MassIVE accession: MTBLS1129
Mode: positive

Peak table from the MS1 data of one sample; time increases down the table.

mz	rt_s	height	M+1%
331.210	211	8.1e3	-
101.949	211	7.7e3	-
231.907	211	7.4e3	-
273.955	211	7.2e3	-
280.098	211	7.1e3	-
264.073	211	3.7e3	-
690.217	212	5.8e3	-
828.054	212	3.3e3	-
126.989	212	4.1e3	-
827.856	212	4.0e3	-
623.327	212	3.8e3	-
827.650	212	3.5e3	-
623.123	212	7.2e3	-
622.719	212	3.8e3	-
778.650	212	3.7e3	-
171.148	213	2.1e4	9
622.919	213	6.3e3	-
778.401	213	3.5e3	-
199.187	213	4.2e3	-
543.777	213	4.1e3	69
724.698	213	3.4e3	122
689.882	213	8.7e3	73
544.025	213	4.0e3	-
847.963	214	1.0e4	63
848.214	214	9.2e3	-
678.972	214	8.3e3	-
678.373	214	7.5e3	37
689.631	214	4.8e3	-
848.714	214	4.0e3	-
686.159	214	3.6e3	-
686.358	214	3.5e3	-
298.038	214	3.3e3	-
678.576	214	1.2e4	-
689.875	214	9.9e3	64
690.128	214	7.2e3	-
847.710	214	4.5e3	-
779.734	214	4.7e3	-
272.933	215	8.1e3	-
255.942	215	1.2e4	-
715.729	215	3.7e3	-
715.056	216	4.4e3	45
695.881	216	2.2e4	72
476.906	216	1.3e4	75
706.871	216	9.9e3	86
714.855	216	9.5e3	77
613.342	216	7.5e3	62
239.962	216	6.6e3	-
236.168	216	5.4e3	-
607.551	217	6.5e3	45
607.301	217	4.8e3	105
809.733	217	4.2e3	-
239.966	217	7.2e3	-
217.101	217	3.5e3	-
149.058	217	1.2e4	-
295.049	217	4.0e3	-
525.052	218	9.1e3	-
655.810	218	7.4e3	118
525.453	218	4.5e3	-
874.077	218	3.8e3	125
665.547	218	3.2e3	-
861.424	218	1.7e4	150
656.061	218	1.1e4	46
525.249	218	7.9e3	-
524.848	218	5.6e3	-
746.136	218	5.7e3	-
597.110	218	4.3e3	-
312.150	218	4.2e3	-
736.147	219	1.7e4	34
981.523	219	5.9e3	92
596.910	219	5.0e3	-
745.632	219	3.8e3	-
788.929	219	7.0e3	-
789.181	219	5.7e3	-
786.421	219	3.9e3	141
234.203	219	3.6e3	-
761.589	219	3.3e3	-
768.423	219	3.8e3	80
331.202	219	3.8e3	-
921.903	219	3.2e3	-
218.151	219	4.5e3	-
768.254	219	3.3e3	110
81.520	220	1.2e4	-
917.095	220	3.6e3	-
884.879	221	2.4e4	-
737.737	221	1.9e4	-
885.082	221	1.8e4	-
737.066	221	1.1e4	46
884.281	221	9.5e3	-
885.280	221	9.2e3	-
743.726	221	8.0e3	-
743.557	221	6.1e3	115
892.266	221	5.3e3	-
892.468	221	4.9e3	-
917.293	221	4.0e3	-
892.663	221	3.5e3	-
342.080	221	5.7e3	-
892.064	221	4.8e3	-
711.395	221	4.4e3	73
764.411	221	3.7e3	69
744.059	221	4.3e3	-
